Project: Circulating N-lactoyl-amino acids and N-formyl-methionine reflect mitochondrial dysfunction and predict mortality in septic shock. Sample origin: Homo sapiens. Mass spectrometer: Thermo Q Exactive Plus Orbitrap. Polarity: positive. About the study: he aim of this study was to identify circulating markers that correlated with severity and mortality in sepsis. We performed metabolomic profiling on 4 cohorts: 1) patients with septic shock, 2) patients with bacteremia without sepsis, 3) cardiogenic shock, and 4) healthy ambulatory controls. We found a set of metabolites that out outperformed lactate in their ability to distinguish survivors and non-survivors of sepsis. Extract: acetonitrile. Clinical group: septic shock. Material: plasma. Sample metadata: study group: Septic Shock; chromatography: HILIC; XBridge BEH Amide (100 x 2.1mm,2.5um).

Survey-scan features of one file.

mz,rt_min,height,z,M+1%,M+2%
388.254,1.91,1.8e6,1,18,-
300.202,1.91,1.2e6,1,16,-
432.280,1.95,1.1e6,1,22,-
344.228,1.97,1.9e6,1,17,-
143.082,2.01,5.9e7,1,7,-
201.135,2.01,2.1e6,1,9,-
165.063,2.01,1.9e6,1,6,-
301.060,2.07,3.4e7,1,11,4
185.128,2.07,6.7e6,1,11,-
251.175,2.07,2.2e6,1,14,-
193.097,2.13,5.3e6,1,10,-
818.222,2.13,2.7e6,1,42,18
563.228,2.22,2.3e6,-,-,-
445.288,2.22,1.2e6,2,42,-
524.371,2.24,1.9e6,1,28,5
401.262,2.24,1.1e6,2,38,-
540.152,2.26,4.7e6,1,26,3
556.126,2.26,1.2e6,1,27,12
372.201,2.28,2.3e6,1,21,3
423.275,2.28,1.2e6,2,42,-
153.066,2.30,3.2e6,1,8,-
522.356,2.30,2.4e6,1,26,-
316.248,2.30,1.4e6,1,19,-
496.340,2.32,9.4e6,1,26,4
388.196,2.32,2.9e6,1,20,-
520.340,2.32,2.9e6,1,30,-
314.232,2.32,2.7e6,1,18,-
424.160,2.32,2.0e6,1,22,4
177.127,2.32,1.8e6,-,-,-
130.086,2.32,1.5e6,1,6,-
241.093,2.34,1.1e6,1,11,-
393.152,2.36,1.8e6,1,19,3
315.148,2.51,1.3e6,1,13,3
121.072,2.61,2.3e6,1,3,-
160.043,2.61,1.2e6,-,-,-
490.139,2.63,9.2e6,1,23,3
504.320,2.75,1.1e6,2,43,-
291.236,2.79,1.3e7,1,16,1
288.217,2.79,2.8e6,1,15,-
310.201,2.79,2.3e6,1,18,2
570.359,2.79,2.3e6,2,59,-
548.345,2.79,2.1e6,2,55,-
526.332,2.79,1.6e6,2,48,-
143.082,2.81,1.6e6,-,-,-
137.032,2.87,1.2e6,1,5,-
115.050,2.89,4.1e6,1,4,-
592.372,2.91,2.5e6,2,59,-
507.166,2.93,1.1e7,1,24,3
614.385,2.93,2.4e6,2,58,-
512.121,2.97,4.5e6,1,25,4
636.398,2.97,2.1e6,2,66,-
459.627,2.97,1.6e6,1,9,-
444.952,2.97,1.6e6,3,67,-
474.303,2.97,1.5e6,3,73,-
658.411,2.99,1.9e6,2,62,-
137.071,2.99,1.7e6,1,7,-
186.051,2.99,1.1e6,1,6,-
151.061,2.99,1.1e6,1,8,-
680.424,3.03,1.3e6,2,70,-
166.123,3.09,1.3e7,1,11,1
148.112,3.09,4.8e6,1,10,-
159.028,3.11,4.7e6,1,5,-
488.978,3.13,1.3e6,3,70,-
137.046,3.15,2.4e7,1,5,-
286.201,3.15,6.7e6,1,16,1
247.144,3.15,2.6e6,1,15,-
503.653,3.15,1.3e6,3,79,-
518.329,3.15,1.2e6,3,73,-
250.105,3.17,6.4e6,1,11,-
388.196,3.17,1.7e6,1,17,-
113.035,3.19,1.3e6,-,-,-
533.004,3.19,1.2e6,3,92,-
114.062,3.21,4.5e6,-,-,-
136.048,3.21,2.4e6,1,8,12
114.060,3.21,1.8e6,-,-,-
114.062,3.23,5.4e6,1,4,7
114.059,3.23,1.2e6,-,-,-
172.119,3.23,1.1e6,-,-,-
166.072,3.25,1.2e6,-,-,-
114.106,3.25,1.1e6,-,-,-
227.125,3.27,8.3e7,1,9,-
115.063,3.27,8.7e6,1,4,-
228.122,3.27,1.9e6,-,-,-
114.066,3.29,7.9e8,1,0,-
115.069,3.29,3.5e7,1,2,-
191.106,3.32,1.2e6,1,16,-
209.117,3.32,1.1e6,1,14,-
114.069,3.34,7.9e6,-,-,-
166.072,3.34,4.7e6,1,6,-
114.071,3.34,4.5e6,-,-,-
114.073,3.34,1.3e6,-,-,-
114.074,3.34,1.2e6,-,-,-
115.050,3.36,1.2e6,-,-,-
260.186,3.43,3.0e6,1,13,-
247.092,3.43,1.6e6,1,11,-
115.050,3.43,1.5e6,1,4,-
100.112,3.45,1.1e6,-,-,-
116.107,3.47,3.0e6,1,6,-
271.092,3.47,1.1e6,1,14,-
181.053,3.55,3.7e6,1,6,5
404.191,3.63,2.9e6,1,19,3
265.118,3.70,5.8e7,1,14,1
130.050,3.70,6.6e6,1,6,-
338.050,3.70,3.5e6,-,-,-
243.134,3.70,2.3e6,1,11,-
336.053,3.70,1.8e6,-,-,-
84.044,3.70,1.4e6,1,6,-
248.092,3.70,1.3e6,1,12,-
391.053,3.70,1.1e6,-,-,-
342.044,3.70,1.1e6,-,-,-
713.067,3.72,6.2e6,1,10,80
711.070,3.72,5.4e6,1,10,-
340.047,3.72,2.8e6,-,-,-
717.061,3.72,2.7e6,1,7,44
709.073,3.72,2.7e6,1,9,-
446.053,3.72,2.2e6,-,-,-
444.056,3.72,1.9e6,-,-,-
448.050,3.72,1.3e6,-,-,-
304.212,3.72,1.3e6,1,17,-
499.056,3.72,1.3e6,-,-,-
170.118,3.76,1.1e6,1,9,-
130.061,3.78,1.4e6,1,5,-
255.227,3.80,3.6e7,1,12,1
121.028,3.80,1.9e6,1,7,-
175.075,3.80,1.4e6,1,11,-
146.027,3.84,8.1e6,1,5,4
246.170,3.84,2.9e6,1,13,-
162.055,3.86,1.5e6,-,-,-
122.081,3.90,1.8e6,1,5,2
118.123,4.01,3.4e6,1,6,-
118.086,4.03,1.4e6,-,-,-
86.096,4.03,1.3e6,-,-,-
249.061,4.05,1.6e6,1,13,-
205.097,4.07,2.8e7,1,11,-
188.071,4.07,1.8e7,1,12,-
357.188,4.07,6.2e6,1,16,-
396.259,4.07,5.1e6,1,20,3
440.285,4.07,4.4e6,1,23,4
484.311,4.07,2.6e6,1,23,4
401.214,4.07,1.9e6,1,20,-
393.259,4.07,1.8e6,1,16,-
528.337,4.07,1.2e6,1,24,-
159.092,4.07,1.1e6,1,11,-
227.079,4.09,5.9e6,1,11,-
175.071,4.09,4.2e6,1,8,-
243.053,4.09,4.0e6,1,10,7
352.233,4.09,3.9e6,1,17,-
335.206,4.09,3.3e6,1,17,-
317.196,4.09,2.3e6,1,13,-
197.153,4.09,1.5e6,1,12,-
500.285,4.09,1.1e6,1,31,-
430.264,4.09,1.1e6,2,47,-
313.162,4.11,2.5e6,1,15,-
118.065,4.11,2.1e6,1,7,8
456.259,4.11,1.5e6,-,-,-
408.251,4.11,1.2e6,2,41,-
166.086,4.13,2.3e8,1,10,-
120.081,4.13,1.0e8,1,0,-
209.092,4.13,9.2e6,1,10,-
121.084,4.13,9.0e6,1,4,-
103.054,4.13,7.5e6,1,9,-
231.074,4.13,4.5e6,1,9,-
210.050,4.13,2.6e6,1,10,-
192.065,4.13,2.0e6,1,9,-
149.060,4.13,2.0e6,1,10,-
131.049,4.13,1.9e6,-,-,-
107.049,4.13,1.3e6,1,5,-
192.105,4.13,1.3e6,1,9,5
235.173,4.15,4.4e7,1,11,1
232.154,4.15,8.0e6,1,11,-
281.113,4.15,2.0e6,1,15,-
593.333,4.15,1.9e6,1,38,-
303.095,4.15,1.8e6,1,14,-
118.065,4.15,1.4e6,1,10,12
591.317,4.16,1.8e6,1,35,-
86.096,4.18,8.0e6,-,-,-
246.108,4.18,1.4e6,-,-,-
132.102,4.24,1.5e8,1,0,-
86.096,4.24,4.1e7,1,0,-
133.105,4.24,1.0e7,1,3,-
87.100,4.24,2.4e6,1,3,-
118.086,4.24,1.9e6,-,-,-
358.207,4.24,1.5e6,1,15,-
176.066,4.24,1.2e6,-,-,-
257.074,4.26,4.2e6,1,8,2
273.048,4.26,1.5e6,1,9,7
314.181,4.26,1.4e6,1,14,-
212.103,4.28,2.8e6,1,11,-
558.163,4.28,2.5e6,1,24,-
267.059,4.30,4.5e6,1,10,-
253.128,4.32,1.5e6,1,11,-
270.155,4.32,1.5e6,1,11,-
155.043,4.34,1.2e6,1,4,-
536.181,4.36,9.2e6,1,26,3
133.061,4.36,7.0e6,1,5,-
242.100,4.36,1.7e6,1,9,-
220.118,4.36,1.5e6,1,9,-
202.119,4.38,1.4e7,1,9,-
246.108,4.38,5.5e6,1,10,1
209.102,4.38,2.2e6,1,9,-
100.076,4.40,2.3e6,1,5,-
104.107,4.44,2.9e6,-,-,-
84.081,4.44,2.7e6,1,5,-
87.100,4.44,1.6e6,-,-,-
130.086,4.46,1.8e7,-,-,-
148.097,4.46,3.2e6,1,6,-
348.103,4.46,1.2e6,1,13,-
244.079,4.50,7.2e6,1,8,1
230.084,4.50,4.3e6,1,10,5
175.058,4.50,1.9e6,1,4,-
260.053,4.50,1.3e6,1,8,6
86.060,4.52,1.0e7,1,4,-
168.063,4.52,6.1e6,1,7,-
146.081,4.52,5.0e6,1,6,-
139.050,4.52,2.9e6,1,7,-
154.047,4.52,1.2e6,-,-,-
221.157,4.54,2.7e7,1,11,1
218.139,4.54,7.2e6,1,11,-
132.066,4.54,1.4e6,1,6,-
150.058,4.56,2.5e7,1,5,4
133.032,4.56,6.7e6,1,6,4
104.053,4.56,2.5e6,1,5,5
580.144,4.63,1.2e6,1,23,-
118.086,4.65,4.3e8,1,0,-
235.165,4.65,3.6e7,1,11,-
119.090,4.65,2.4e7,1,3,-
257.147,4.65,2.1e7,1,11,1
144.102,4.65,2.0e7,1,7,-
140.068,4.65,1.2e7,1,6,-
221.186,4.65,6.4e6,1,9,-
261.181,4.65,3.2e6,-,-,-
156.042,4.65,1.7e6,-,-,-
536.181,4.67,6.8e6,1,27,4
558.162,4.67,3.7e6,1,26,4
553.207,4.67,1.1e6,1,29,-
176.139,4.73,9.3e6,1,8,-
565.171,4.73,1.3e6,1,26,-
118.083,4.73,1.1e6,-,-,-
821.887,4.75,3.7e7,1,22,4
183.084,4.75,4.9e6,1,3,-
91.319,4.75,2.0e6,-,-,-
104.107,4.76,1.3e8,1,5,-
182.081,4.78,7.0e7,1,10,1
165.055,4.78,1.3e7,1,11,-
136.076,4.78,1.2e7,1,8,-
138.055,4.78,5.3e6,1,18,-
123.044,4.78,3.9e6,1,8,-
147.044,4.78,1.7e6,1,9,-
134.118,4.78,1.3e6,1,7,-
91.054,4.78,1.3e6,1,9,-
843.869,4.80,3.3e6,1,23,5
119.049,4.80,2.1e6,1,9,-
486.187,4.82,4.5e6,1,26,4
174.087,4.82,1.7e6,-,-,-
122.081,4.82,1.4e6,-,-,-
241.079,4.82,1.1e6,1,10,-
72.081,4.84,2.6e7,1,4,-
148.097,4.84,2.4e6,1,9,-
119.016,4.84,1.7e6,1,6,5
126.022,4.86,8.5e6,-,-,-
160.097,4.86,2.4e6,1,9,-
188.103,4.86,1.7e6,1,8,5
119.016,4.88,1.7e6,1,6,5
282.170,4.90,1.6e8,1,16,1
72.081,4.90,2.4e7,1,5,-
126.022,4.90,1.6e7,1,2,4
938.966,4.90,4.9e6,1,29,6
399.249,4.90,1.3e6,1,22,-
838.914,4.92,8.6e6,1,21,5
259.086,4.92,6.8e6,1,9,4
104.071,4.96,1.1e7,1,4,-
204.123,4.98,1.9e8,1,10,1
207.142,4.98,1.4e8,1,10,1
226.105,4.98,1.2e6,-,-,-
229.155,5.00,2.4e7,1,12,-
508.150,5.00,1.4e7,1,23,3
146.081,5.00,4.2e6,1,7,-
936.951,5.00,2.0e6,1,32,-
130.086,5.02,1.5e7,1,6,-
70.065,5.02,1.4e7,1,8,-
623.213,5.02,3.4e6,1,30,-
525.176,5.02,2.9e6,1,20,-
84.081,5.02,1.2e6,1,10,-
226.068,5.04,4.0e6,1,10,-
552.113,5.04,2.0e6,1,21,-
231.134,5.04,1.2e6,-,-,-
546.105,5.04,1.1e6,1,23,11
116.071,5.06,7.5e8,1,0,-
117.074,5.06,4.4e7,1,2,-
530.131,5.06,1.3e7,1,26,4
241.154,5.06,2.4e6,1,15,-
199.069,5.06,1.4e6,-,-,-
233.063,5.06,1.2e6,-,-,-
203.053,5.08,9.7e7,1,6,1
209.073,5.08,7.5e7,1,0,2
205.068,5.08,2.3e7,1,6,2
186.112,5.08,7.3e6,1,11,-
244.079,5.08,5.6e6,1,9,-
208.069,5.08,4.7e6,-,-,-
250.099,5.08,4.5e6,1,2,-
173.092,5.08,2.8e6,1,6,-
389.136,5.08,1.8e6,-,-,-
383.116,5.08,1.2e6,1,12,-
254.139,5.10,1.9e7,1,13,1
182.081,5.10,5.4e6,1,8,-
118.122,5.10,1.2e6,-,-,-
165.055,5.10,1.1e6,1,9,-
231.055,5.12,2.2e7,1,7,4
249.065,5.12,5.0e6,1,8,4
271.047,5.12,4.7e6,1,7,4
190.059,5.12,2.0e6,1,8,-
136.076,5.12,1.1e6,-,-,-
282.120,5.14,1.0e7,1,11,-
316.107,5.14,4.0e6,1,12,-
198.087,5.14,3.6e6,1,9,-
147.047,5.14,3.4e6,1,4,-
188.128,5.14,2.9e6,1,9,-
164.074,5.14,2.6e6,1,8,6
248.149,5.14,2.3e6,1,12,-
240.095,5.14,1.4e6,-,-,-
204.087,5.14,1.3e6,1,6,-
117.068,5.14,1.2e6,-,-,-
198.097,5.16,6.7e6,1,7,-
204.117,5.16,5.4e6,-,-,-
141.066,5.16,3.5e6,1,7,-
157.061,5.16,2.6e6,-,-,-
204.134,5.16,2.4e6,1,8,-
177.033,5.16,1.6e6,1,8,-
247.092,5.18,4.2e6,1,10,-
180.087,5.18,2.9e6,1,6,-
186.107,5.18,2.6e6,-,-,-
104.071,5.20,1.6e7,1,7,-
246.079,5.21,6.3e6,1,9,4
230.096,5.23,5.4e6,1,9,4
286.119,5.23,2.7e6,-,-,-
162.112,5.25,9.8e6,1,8,-
252.078,5.25,4.7e6,1,9,-
106.086,5.25,3.0e6,1,4,-
758.194,5.25,2.3e6,1,36,19
263.074,5.25,1.9e6,1,9,-
127.050,5.27,1.4e6,-,-,-
269.124,5.29,3.4e6,1,12,-
233.063,5.29,1.3e6,1,8,-
134.081,5.29,1.2e6,-,-,-
280.139,5.29,1.2e6,-,-,-
122.081,5.31,5.5e7,1,5,1
131.118,5.31,5.6e6,1,7,-
267.120,5.31,3.6e6,-,-,-
114.091,5.31,1.9e6,1,7,-
219.027,5.33,3.5e6,1,6,-
225.047,5.33,2.8e6,-,-,-
148.043,5.33,2.6e6,-,-,-
90.055,5.33,2.0e6,-,-,-
166.086,5.35,1.4e6,-,-,-
160.901,5.37,1.9e6,-,-,-
181.037,5.39,1.3e7,1,6,7
156.042,5.39,1.6e6,-,-,-
204.042,5.39,1.2e6,-,-,-
218.943,5.41,2.0e6,1,4,-
140.936,5.41,1.3e6,-,-,-
470.806,5.45,4.2e6,1,8,39
666.760,5.45,3.2e6,1,24,57
316.920,5.45,2.3e6,1,7,26
274.852,5.45,2.0e6,1,6,31
628.803,5.45,2.0e6,1,10,51
530.827,5.45,1.7e6,1,13,41
330.819,5.45,1.3e6,-,-,-
180.871,5.45,1.3e6,-,-,-
136.940,5.47,3.1e8,1,2,15
234.917,5.47,1.5e8,1,4,22
332.894,5.47,1.3e8,1,6,28
430.871,5.47,2.4e7,1,9,35
528.848,5.47,2.0e7,1,11,44
290.884,5.47,1.5e7,1,4,27
626.825,5.47,1.4e7,1,14,46
372.829,5.47,8.8e6,1,6,36
336.890,5.47,3.6e6,1,6,5
724.802,5.47,3.5e6,1,17,55
192.907,5.47,3.1e6,-,-,-
764.737,5.47,2.4e6,1,26,56
238.913,5.47,2.3e6,-,-,-
334.874,5.47,2.2e6,1,4,31
568.783,5.47,1.9e6,1,14,43
532.845,5.47,1.6e6,1,10,13
486.837,5.47,1.4e6,-,-,-
822.779,5.47,1.4e6,1,20,77
862.714,5.47,1.3e6,1,35,77
434.867,5.47,1.3e6,1,14,-
630.823,5.47,1.3e6,1,11,13
176.875,5.49,7.4e7,1,1,21
94.930,5.49,3.0e7,-,-,-
119.925,5.49,3.2e6,-,-,-
136.935,5.51,2.1e6,-,-,-
655.851,5.51,1.2e6,-,-,-
168.977,5.53,6.6e7,-,-,-
165.967,5.53,2.8e7,1,3,14
364.931,5.53,1.5e7,1,4,26
266.954,5.53,1.3e7,1,2,21
170.975,5.53,1.0e7,-,-,-
361.920,5.53,6.1e6,1,7,32
